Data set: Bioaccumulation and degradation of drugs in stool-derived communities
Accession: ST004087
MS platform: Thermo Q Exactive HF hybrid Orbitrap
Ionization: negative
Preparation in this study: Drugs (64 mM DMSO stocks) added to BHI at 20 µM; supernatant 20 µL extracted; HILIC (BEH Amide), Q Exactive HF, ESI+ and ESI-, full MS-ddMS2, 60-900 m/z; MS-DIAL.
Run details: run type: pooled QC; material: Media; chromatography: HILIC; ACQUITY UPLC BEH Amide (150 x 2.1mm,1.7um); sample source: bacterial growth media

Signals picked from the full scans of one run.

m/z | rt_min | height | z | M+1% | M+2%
262.092 | 1.40 | 8.6e5 | - | - | -
273.071 | 1.40 | 3.2e5 | - | - | -
489.200 | 1.40 | 2.3e5 | - | - | -
273.109 | 1.40 | 2.0e5 | - | - | -
165.066 | 1.40 | 1.8e5 | - | - | -
196.061 | 1.40 | 1.7e5 | - | - | -
292.013 | 1.40 | 1.5e5 | - | - | -
183.113 | 1.40 | 4.7e5 | - | - | -
475.183 | 1.40 | 4.5e5 | 1 | 28 | -
114.019 | 1.40 | 4.1e5 | - | - | -
385.173 | 1.40 | 4.0e5 | - | - | -
387.189 | 1.40 | 3.9e5 | - | - | -
487.184 | 1.40 | 3.6e5 | - | - | -
240.028 | 1.40 | 3.4e5 | - | - | -
181.098 | 1.40 | 3.1e5 | - | - | -
202.018 | 1.40 | 2.8e5 | - | - | -
432.163 | 1.40 | 2.7e5 | - | - | -
430.147 | 1.40 | 2.3e5 | - | - | -
293.076 | 1.40 | 2.2e5 | - | - | -
426.244 | 1.40 | 2.0e5 | - | - | -
227.038 | 1.40 | 2.0e5 | - | - | -
178.815 | 1.40 | 1.8e5 | - | - | -
226.085 | 1.40 | 1.8e5 | - | - | -
421.173 | 1.40 | 1.7e5 | - | - | -
290.015 | 1.40 | 1.5e5 | - | - | -
287.062 | 1.40 | 1.4e5 | - | - | -
247.076 | 1.40 | 1.3e5 | - | - | -
451.184 | 1.41 | 1.1e6 | 1 | 23 | -
453.200 | 1.41 | 7.2e5 | 1 | 23 | -
167.001 | 1.41 | 3.2e5 | - | - | -
293.136 | 1.41 | 3.2e5 | - | - | -
199.108 | 1.41 | 3.1e5 | - | - | -
257.078 | 1.41 | 2.5e5 | - | - | -
511.183 | 1.41 | 2.3e5 | - | - | -
96.008 | 1.41 | 1.7e5 | - | - | -
427.184 | 1.41 | 1.3e5 | - | - | -
238.049 | 1.41 | 1.3e5 | - | - | -
325.013 | 1.42 | 2.6e5 | - | - | -
142.050 | 1.42 | 2.4e5 | - | - | -
252.948 | 1.42 | 2.1e5 | - | - | -
338.109 | 1.42 | 1.4e5 | - | - | -
222.974 | 1.42 | 4.5e5 | - | - | -
436.184 | 1.42 | 3.2e5 | 1 | 27 | -
262.039 | 1.42 | 3.0e5 | - | - | -
259.102 | 1.42 | 2.9e5 | - | - | -
316.151 | 1.42 | 2.2e5 | - | - | -
359.146 | 1.42 | 1.8e5 | - | - | -
182.057 | 1.42 | 1.8e5 | - | - | -
406.162 | 1.42 | 1.8e5 | - | - | -
358.199 | 1.42 | 1.7e5 | - | - | -
160.080 | 1.42 | 1.5e5 | - | - | -
314.115 | 1.43 | 1.2e6 | 1 | 27 | -
156.041 | 1.43 | 6.8e5 | - | - | -
382.162 | 1.43 | 4.9e5 | 1 | 23 | -
257.097 | 1.43 | 2.1e5 | - | - | -
157.061 | 1.43 | 1.9e5 | - | - | -
438.200 | 1.43 | 1.8e5 | - | - | -
263.062 | 1.43 | 1.6e5 | - | - | -
384.178 | 1.43 | 1.6e5 | - | - | -
361.126 | 1.43 | 1.4e5 | - | - | -
156.073 | 1.44 | 1.5e5 | - | - | -
293.055 | 1.44 | 1.4e5 | - | - | -
388.188 | 1.45 | 2.5e5 | 1 | 36 | -
303.083 | 1.45 | 2.1e5 | - | - | -
270.099 | 1.45 | 2.8e5 | - | - | -
336.130 | 1.45 | 1.5e5 | - | - | -
246.065 | 1.46 | 2.7e5 | - | - | -
201.088 | 1.47 | 4.4e5 | - | - | -
215.973 | 1.47 | 2.2e5 | - | - | -
411.225 | 1.47 | 6.4e5 | 1 | 23 | -
267.109 | 1.47 | 3.4e5 | - | - | -
313.141 | 1.47 | 3.0e5 | - | - | -
367.162 | 1.47 | 2.5e5 | - | - | -
408.145 | 1.47 | 1.8e5 | - | - | -
274.130 | 1.47 | 1.8e5 | - | - | -
290.125 | 1.47 | 1.8e5 | - | - | -
126.066 | 1.47 | 1.5e5 | - | - | -
273.979 | 1.47 | 1.4e5 | - | - | -
263.071 | 1.48 | 1.1e6 | 1 | 11 | -
125.046 | 1.48 | 1.0e6 | - | - | -
246.088 | 1.48 | 4.4e5 | - | - | -
209.004 | 1.48 | 3.6e5 | - | - | -
256.838 | 1.48 | 2.8e5 | - | - | -
202.072 | 1.48 | 2.6e5 | - | - | -
213.088 | 1.48 | 2.2e5 | - | - | -
194.988 | 1.48 | 2.0e5 | - | - | -
332.020 | 1.48 | 1.8e5 | - | - | -
179.034 | 1.48 | 1.7e5 | - | - | -
162.838 | 1.48 | 1.6e5 | - | - | -
259.094 | 1.48 | 1.5e5 | - | - | -
301.997 | 1.48 | 1.4e5 | - | - | -
361.162 | 1.48 | 1.4e5 | - | - | -
216.087 | 1.49 | 1.4e6 | 1 | 9 | -
159.046 | 1.49 | 5.8e5 | - | - | -
182.996 | 1.49 | 4.9e5 | - | - | -
232.975 | 1.49 | 2.4e5 | - | - | -
176.082 | 1.49 | 2.3e5 | - | - | -
203.082 | 1.49 | 2.2e5 | - | - | -
199.061 | 1.49 | 2.1e5 | - | - | -
410.160 | 1.49 | 2.0e5 | - | - | -
218.026 | 1.49 | 2.0e5 | - | - | -
260.114 | 1.49 | 1.9e5 | - | - | -
275.095 | 1.49 | 1.4e5 | - | - | -
339.123 | 1.49 | 1.8e5 | - | - | -
201.038 | 1.49 | 1.3e5 | - | - | -
156.031 | 1.50 | 3.0e5 | - | - | -
333.083 | 1.50 | 2.5e5 | - | - | -
248.033 | 1.51 | 6.0e5 | 1 | 14 | 36
152.035 | 1.51 | 3.5e5 | - | - | -
369.130 | 1.51 | 2.5e5 | - | - | -
162.048 | 1.51 | 1.5e5 | - | - | -
346.115 | 1.51 | 5.5e5 | 1 | 16 | -
300.073 | 1.51 | 1.8e5 | - | - | -
316.107 | 1.52 | 5.8e5 | - | - | -
326.050 | 1.52 | 5.1e5 | - | - | -
305.216 | 1.52 | 1.5e5 | - | - | -
196.072 | 1.53 | 5.6e5 | - | - | -
310.120 | 1.53 | 4.5e5 | 1 | 26 | -
258.062 | 1.53 | 3.8e5 | - | - | -
247.044 | 1.53 | 3.4e5 | - | - | -
133.021 | 1.54 | 8.1e5 | - | - | -
245.045 | 1.54 | 2.2e5 | - | - | -
158.050 | 1.54 | 1.7e5 | - | - | -
198.077 | 1.54 | 1.7e5 | - | - | -
321.018 | 1.54 | 1.4e5 | - | - | -
270.066 | 1.54 | 3.8e5 | - | - | -
454.183 | 1.54 | 3.7e5 | 1 | 27 | -
248.024 | 1.54 | 3.5e5 | - | - | -
277.184 | 1.54 | 2.4e5 | - | - | -
296.042 | 1.54 | 1.6e5 | - | - | -
181.061 | 1.54 | 1.3e5 | - | - | -
291.200 | 1.55 | 2.0e5 | - | - | -
117.018 | 1.56 | 1.3e6 | - | - | -
133.022 | 1.56 | 6.6e5 | - | - | -
424.176 | 1.56 | 5.6e5 | 1 | 18 | -
183.041 | 1.56 | 1.3e5 | - | - | -
398.193 | 1.56 | 1.3e5 | - | - | -
215.103 | 1.57 | 7.4e5 | 1 | 10 | -
214.108 | 1.57 | 3.0e5 | - | - | -
224.104 | 1.57 | 2.5e5 | - | - | -
132.867 | 1.57 | 1.7e5 | - | - | -
357.079 | 1.57 | 1.5e5 | - | - | -
430.220 | 1.58 | 1.4e5 | - | - | -
362.092 | 1.58 | 1.4e5 | - | - | -
189.033 | 1.59 | 8.9e5 | - | - | -
133.021 | 1.59 | 6.0e5 | - | - | -
376.181 | 1.59 | 3.4e5 | - | - | -
241.185 | 1.59 | 3.4e5 | - | - | -
500.226 | 1.59 | 2.0e5 | - | - | -
264.088 | 1.59 | 1.9e5 | - | - | -
235.926 | 1.59 | 1.8e5 | - | - | -
155.046 | 1.59 | 1.6e5 | - | - | -
232.939 | 1.59 | 1.5e5 | - | - | -
86.993 | 1.59 | 1.3e5 | - | - | -
228.033 | 1.59 | 1.3e6 | 1 | 9 | -
321.109 | 1.59 | 3.8e5 | - | - | -
457.231 | 1.59 | 1.8e5 | - | - | -
184.043 | 1.60 | 2.3e5 | - | - | -
470.161 | 1.60 | 2.2e5 | - | - | -
80.964 | 1.60 | 1.8e5 | - | - | -
314.136 | 1.60 | 1.7e5 | - | - | -
364.146 | 1.60 | 1.7e5 | - | - | -
236.056 | 1.61 | 5.8e5 | - | - | -
191.002 | 1.61 | 3.8e5 | - | - | -
389.168 | 1.61 | 3.5e5 | - | - | -
261.079 | 1.61 | 3.0e5 | - | - | -
460.230 | 1.61 | 2.1e5 | - | - | -
147.027 | 1.61 | 2.1e5 | - | - | -
302.092 | 1.61 | 2.0e5 | - | - | -
92.006 | 1.61 | 1.4e5 | - | - | -
133.079 | 1.61 | 6.4e5 | - | - | -
393.134 | 1.61 | 5.8e5 | 1 | 23 | -
222.063 | 1.61 | 4.5e5 | - | - | -
440.166 | 1.61 | 3.5e5 | - | - | -
159.007 | 1.61 | 2.4e5 | - | - | -
281.026 | 1.61 | 1.7e5 | - | - | -
381.116 | 1.61 | 1.6e5 | - | - | -
437.241 | 1.61 | 1.5e5 | - | - | -
218.960 | 1.62 | 6.3e5 | - | - | -
233.028 | 1.62 | 3.9e5 | - | - | -
478.186 | 1.62 | 3.1e5 | - | - | -
446.215 | 1.62 | 2.5e5 | - | - | -
181.017 | 1.62 | 2.3e5 | - | - | -
253.093 | 1.62 | 2.3e5 | - | - | -
189.040 | 1.62 | 2.2e5 | - | - | -
294.120 | 1.62 | 1.6e5 | - | - | -
286.062 | 1.62 | 1.4e5 | - | - | -
431.161 | 1.62 | 1.4e5 | - | - | -
280.046 | 1.62 | 1.4e5 | - | - | -
437.124 | 1.62 | 1.3e5 | - | - | -
254.089 | 1.63 | 9.0e5 | - | - | -
247.063 | 1.63 | 8.3e5 | - | - | -
129.019 | 1.63 | 6.3e5 | - | - | -
239.077 | 1.63 | 6.3e5 | - | - | -
362.149 | 1.63 | 6.3e5 | 1 | 25 | -
121.038 | 1.63 | 4.0e5 | - | - | -
107.035 | 1.63 | 3.3e5 | - | - | -
196.992 | 1.63 | 3.1e5 | - | - | -
347.146 | 1.63 | 2.5e5 | - | - | -
187.022 | 1.63 | 2.2e5 | - | - | -
263.104 | 1.63 | 1.9e5 | - | - | -
174.023 | 1.63 | 1.7e5 | - | - | -
353.024 | 1.63 | 1.7e5 | - | - | -
363.029 | 1.63 | 1.3e5 | - | - | -
101.024 | 1.63 | 7.6e5 | - | - | -
469.231 | 1.63 | 7.5e5 | 1 | 29 | -
188.056 | 1.63 | 7.0e5 | - | - | -
268.105 | 1.63 | 6.8e5 | - | - | -
180.052 | 1.63 | 4.8e5 | - | - | -
170.023 | 1.63 | 4.4e5 | - | - | -
197.042 | 1.63 | 4.4e5 | - | - | -
313.131 | 1.63 | 2.5e5 | - | - | -
383.144 | 1.63 | 2.0e5 | - | - | -
381.203 | 1.63 | 1.8e5 | - | - | -
139.006 | 1.63 | 1.6e5 | - | - | -
336.042 | 1.63 | 1.6e5 | - | - | -
461.086 | 1.63 | 1.6e5 | - | - | -
359.136 | 1.63 | 1.3e5 | - | - | -
277.096 | 1.64 | 1.1e6 | 1 | 22 | 30
172.061 | 1.64 | 1.1e6 | - | - | -
61.987 | 1.64 | 1.1e6 | - | - | -
160.061 | 1.64 | 9.2e5 | - | - | -
177.022 | 1.64 | 7.8e5 | - | - | -
60.279 | 1.64 | 7.0e5 | - | - | -
242.117 | 1.64 | 6.9e5 | - | - | -
60.280 | 1.64 | 6.7e5 | - | - | -
94.994 | 1.64 | 6.3e5 | - | - | -
133.023 | 1.64 | 5.7e5 | - | - | -
372.160 | 1.64 | 5.4e5 | - | - | -
376.174 | 1.64 | 4.3e5 | - | - | -
273.109 | 1.64 | 2.9e5 | - | - | -
128.996 | 1.64 | 2.7e5 | - | - | -
127.000 | 1.64 | 2.6e5 | - | - | -
614.287 | 1.64 | 2.6e5 | - | - | -
133.611 | 1.64 | 2.1e5 | - | - | -
134.484 | 1.64 | 2.0e5 | - | - | -
403.172 | 1.64 | 2.0e5 | - | - | -
315.028 | 1.64 | 1.7e5 | - | - | -
242.176 | 1.64 | 1.7e5 | - | - | -
339.096 | 1.64 | 1.6e5 | - | - | -
419.149 | 1.64 | 1.6e5 | - | - | -
198.133 | 1.64 | 1.4e5 | - | - | -
188.932 | 1.64 | 1.4e5 | - | - | -
301.012 | 1.64 | 1.4e5 | - | - | -
536.309 | 1.64 | 1.3e5 | - | - | -
285.055 | 1.65 | 3.9e5 | - | - | -
414.188 | 1.65 | 3.8e5 | - | - | -
387.050 | 1.65 | 3.6e5 | - | - | -
374.172 | 1.65 | 3.5e5 | - | - | -
341.044 | 1.65 | 2.8e5 | - | - | -
402.188 | 1.65 | 1.9e5 | - | - | -
172.020 | 1.65 | 1.8e5 | - | - | -
120.811 | 1.65 | 1.8e5 | - | - | -
345.130 | 1.65 | 1.6e5 | - | - | -
120.814 | 1.65 | 1.5e5 | - | - | -
313.032 | 1.65 | 1.5e5 | - | - | -
616.299 | 1.65 | 1.4e5 | - | - | -
208.028 | 1.65 | 1.4e5 | - | - | -
60.530 | 1.65 | 1.3e5 | - | - | -
128.071 | 1.65 | 3.4e5 | - | - | -
527.182 | 1.65 | 2.6e5 | - | - | -
72.992 | 1.65 | 1.3e5 | - | - | -
197.129 | 1.66 | 1.2e6 | - | - | -
140.035 | 1.66 | 4.5e5 | - | - | -
505.229 | 1.66 | 3.6e5 | - | - | -
167.055 | 1.66 | 2.7e5 | - | - | -
395.077 | 1.66 | 2.3e5 | - | - | -
100.003 | 1.66 | 2.1e5 | - | - | -
317.007 | 1.66 | 1.7e5 | - | - | -
358.162 | 1.66 | 1.6e5 | - | - | -
237.007 | 1.67 | 3.0e5 | - | - | -
460.121 | 1.67 | 1.4e5 | - | - | -
299.034 | 1.67 | 4.0e5 | - | - | -
570.242 | 1.67 | 3.7e5 | - | - | -
529.125 | 1.67 | 2.7e5 | - | - | -
165.019 | 1.67 | 2.0e5 | - | - | -
121.297 | 1.67 | 1.7e5 | - | - | -
285.018 | 1.67 | 1.4e5 | - | - | -
471.173 | 1.68 | 3.9e5 | - | - | -
309.107 | 1.68 | 2.5e5 | - | - | -
252.088 | 1.68 | 2.2e5 | - | - | -
383.991 | 1.68 | 1.3e5 | - | - | -
342.987 | 1.69 | 1.4e6 | - | - | -
495.118 | 1.69 | 1.1e6 | 1 | 28 | -
110.024 | 1.69 | 8.4e5 | - | - | -
60.766 | 1.69 | 8.3e5 | - | - | -
200.056 | 1.69 | 6.4e5 | - | - | -
60.765 | 1.69 | 6.0e5 | - | - | -
72.268 | 1.69 | 5.1e5 | - | - | -
72.266 | 1.69 | 4.6e5 | - | - | -
208.061 | 1.69 | 4.4e5 | - | - | -
494.122 | 1.69 | 3.3e5 | - | - | -
373.089 | 1.69 | 3.2e5 | - | - | -
404.131 | 1.69 | 3.1e5 | - | - | -
391.136 | 1.69 | 2.6e5 | - | - | -
413.183 | 1.69 | 2.4e5 | - | - | -
468.075 | 1.69 | 1.9e5 | - | - | -
455.252 | 1.69 | 1.8e5 | - | - | -
299.016 | 1.69 | 1.8e5 | - | - | -
475.102 | 1.69 | 1.7e5 | - | - | -
421.068 | 1.69 | 1.6e5 | - | - | -
403.077 | 1.69 | 1.4e5 | - | - | -
333.094 | 1.70 | 8.8e5 | 1 | 23 | -
416.131 | 1.70 | 6.5e5 | - | - | -
518.226 | 1.70 | 5.4e5 | - | - | -
244.059 | 1.70 | 4.7e5 | - | - | -
405.115 | 1.70 | 4.0e5 | - | - | -
388.993 | 1.70 | 3.3e5 | - | - | -
381.061 | 1.70 | 2.9e5 | - | - | -
507.141 | 1.70 | 2.5e5 | - | - | -
534.294 | 1.70 | 2.4e5 | - | - | -
371.071 | 1.70 | 1.9e5 | - | - | -
432.126 | 1.70 | 1.5e5 | - | - | -
360.105 | 1.70 | 1.4e6 | 1 | 16 | -
347.073 | 1.70 | 1.2e6 | 1 | 17 | -
118.040 | 1.70 | 6.7e5 | - | - | -
339.065 | 1.70 | 5.7e5 | - | - | -
452.131 | 1.70 | 5.2e5 | 1 | 26 | -
311.050 | 1.70 | 5.0e5 | - | - | -
152.035 | 1.70 | 4.2e5 | - | - | -
459.175 | 1.70 | 3.8e5 | - | - | -
379.082 | 1.70 | 3.2e5 | - | - | -
341.039 | 1.70 | 3.1e5 | - | - | -
421.093 | 1.70 | 3.0e5 | - | - | -
327.024 | 1.70 | 3.0e5 | - | - | -
361.089 | 1.70 | 2.7e5 | - | - | -
328.151 | 1.70 | 1.8e5 | - | - | -
425.087 | 1.70 | 1.7e5 | - | - | -
472.103 | 1.70 | 1.7e5 | - | - | -
153.030 | 1.70 | 1.7e5 | - | - | -
61.987 | 1.71 | 9.2e5 | - | - | -
518.145 | 1.71 | 5.8e5 | - | - | -
448.158 | 1.71 | 4.3e5 | - | - | -
389.062 | 1.71 | 2.5e5 | - | - | -
503.200 | 1.71 | 2.3e5 | - | - | -
417.115 | 1.71 | 1.9e5 | - | - | -
267.010 | 1.71 | 1.9e5 | - | - | -
181.036 | 1.71 | 1.8e5 | - | - | -
617.230 | 1.71 | 1.8e5 | - | - | -
542.227 | 1.71 | 1.8e5 | - | - | -
200.092 | 1.71 | 1.6e5 | - | - | -
89.265 | 1.71 | 1.5e5 | - | - | -
544.169 | 1.72 | 1.2e6 | 1 | 33 | -
136.028 | 1.72 | 5.4e5 | - | - | -
262.039 | 1.72 | 5.1e5 | - | - | -
344.074 | 1.72 | 2.7e5 | - | - | -
288.109 | 1.72 | 1.8e5 | - | - | -
504.184 | 1.72 | 1.8e5 | - | - | -
386.132 | 1.72 | 1.4e6 | 1 | 17 | -
322.105 | 1.72 | 8.9e5 | - | - | -
244.082 | 1.72 | 6.3e5 | - | - | -
451.067 | 1.72 | 4.3e5 | - | - | -
245.114 | 1.72 | 3.8e5 | - | - | -
92.024 | 1.72 | 3.4e5 | - | - | -
385.089 | 1.72 | 2.9e5 | - | - | -
234.956 | 1.72 | 2.0e5 | - | - | -
331.022 | 1.72 | 1.9e5 | - | - | -
257.114 | 1.72 | 1.9e5 | - | - | -
335.112 | 1.72 | 1.7e5 | - | - | -
354.106 | 1.73 | 8.9e5 | - | - | -
366.014 | 1.73 | 5.6e5 | - | - | -
260.114 | 1.73 | 5.0e5 | - | - | -
370.100 | 1.73 | 3.8e5 | - | - | -
435.119 | 1.73 | 3.5e5 | - | - | -
177.040 | 1.73 | 2.9e5 | - | - | -
358.199 | 1.73 | 2.8e5 | - | - | -
407.017 | 1.73 | 2.0e5 | - | - | -
88.039 | 1.73 | 1.4e5 | - | - | -
78.275 | 1.73 | 1.4e5 | - | - | -
114.989 | 1.73 | 1.4e5 | - | - | -
198.088 | 1.74 | 1.4e6 | - | - | -
281.088 | 1.74 | 1.2e6 | 1 | 12 | -
188.002 | 1.74 | 1.0e6 | - | - | -
567.196 | 1.74 | 6.9e5 | 1 | 30 | -
383.132 | 1.74 | 6.2e5 | - | - | -
476.179 | 1.74 | 5.8e5 | - | - | -
263.071 | 1.74 | 5.7e5 | - | - | -
408.116 | 1.74 | 3.7e5 | - | - | -
412.020 | 1.74 | 2.9e5 | - | - | -
78.274 | 1.74 | 1.4e5 | - | - | -
78.025 | 1.75 | 9.4e5 | - | - | -
78.023 | 1.75 | 9.0e5 | - | - | -
169.098 | 1.75 | 5.8e5 | - | - | -
475.159 | 1.75 | 2.7e5 | - | - | -
490.195 | 1.75 | 2.3e5 | - | - | -
439.159 | 1.75 | 2.1e5 | - | - | -
263.104 | 1.75 | 2.0e5 | - | - | -
292.083 | 1.75 | 1.9e5 | - | - | -
201.034 | 1.75 | 1.8e5 | - | - | -
413.025 | 1.75 | 1.7e5 | - | - | -
302.562 | 1.75 | 1.6e5 | - | - | -
296.126 | 1.75 | 1.5e5 | - | - | -
206.750 | 1.75 | 1.5e5 | - | - | -
171.066 | 1.75 | 1.4e5 | - | - | -
313.013 | 1.75 | 1.3e5 | - | - | -
541.173 | 1.75 | 1.2e6 | 1 | 22 | -
512.157 | 1.75 | 7.7e5 | 1 | 24 | -
155.082 | 1.75 | 6.6e5 | - | - | -
458.146 | 1.75 | 6.2e5 | - | - | -
298.997 | 1.75 | 6.0e5 | - | - | -
